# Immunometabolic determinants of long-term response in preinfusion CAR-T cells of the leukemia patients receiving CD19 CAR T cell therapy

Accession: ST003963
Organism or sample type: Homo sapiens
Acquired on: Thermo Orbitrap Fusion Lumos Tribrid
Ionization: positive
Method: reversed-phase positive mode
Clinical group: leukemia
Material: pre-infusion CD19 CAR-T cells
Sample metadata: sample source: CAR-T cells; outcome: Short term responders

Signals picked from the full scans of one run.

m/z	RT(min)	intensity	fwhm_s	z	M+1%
644.7646	1.13	1.8e5	5	-	-
462.8068	1.13	1.8e5	4	-	-
282.8440	1.13	1.7e5	4	-	-
300.0795	1.13	1.7e5	10	-	-
203.1502	1.14	4.4e5	3	-	-
1054.3415	1.14	3.0e5	4	1	50
185.0147	1.14	2.9e5	4	-	-
892.2886	1.14	1.8e5	4	-	-
589.0442	1.15	3.8e5	6	-	-
244.0792	1.15	3.2e5	4	-	-
611.0257	1.15	2.8e5	5	-	-
379.0844	1.15	2.8e5	5	-	-
163.1481	1.15	2.2e5	29	-	-
214.0512	1.16	9.7e5	4	2	14
449.0771	1.16	5.5e5	3	-	-
127.0753	1.16	3.9e5	86	-	-
171.1379	1.16	3.7e5	183	-	-
193.9301	1.16	2.7e5	19	-	-
172.9522	1.16	2.5e5	25	-	-
242.1153	1.17	1.2e6	7	-	-
393.0833	1.17	1.1e6	14	1	30
371.1289	1.17	4.5e5	13	-	-
215.9116	1.17	2.0e5	22	-	-
335.0950	1.18	9.4e5	5	1	11
127.0502	1.18	4.2e5	190	-	-
656.2006	1.18	2.9e5	3	-	-
164.0566	1.18	2.2e5	41	-	-
151.0242	1.18	1.7e5	52	-	-
274.1873	1.19	1.7e5	2	-	-
487.9820	1.20	4.9e5	2	-	-
161.0920	1.20	3.2e5	5	-	-
165.0910	1.20	2.8e5	65	-	-
368.0230	1.21	1.0e6	3	-	-
199.1693	1.21	8.8e5	190	1	16
605.0231	1.21	4.2e5	7	-	-
568.1854	1.21	2.5e5	3	-	-
201.9857	1.21	2.4e5	18	-	-
406.1320	1.21	2.1e5	2	-	-
103.0865	1.21	1.8e5	4	-	-
688.1570	1.22	1.3e6	3	1	32
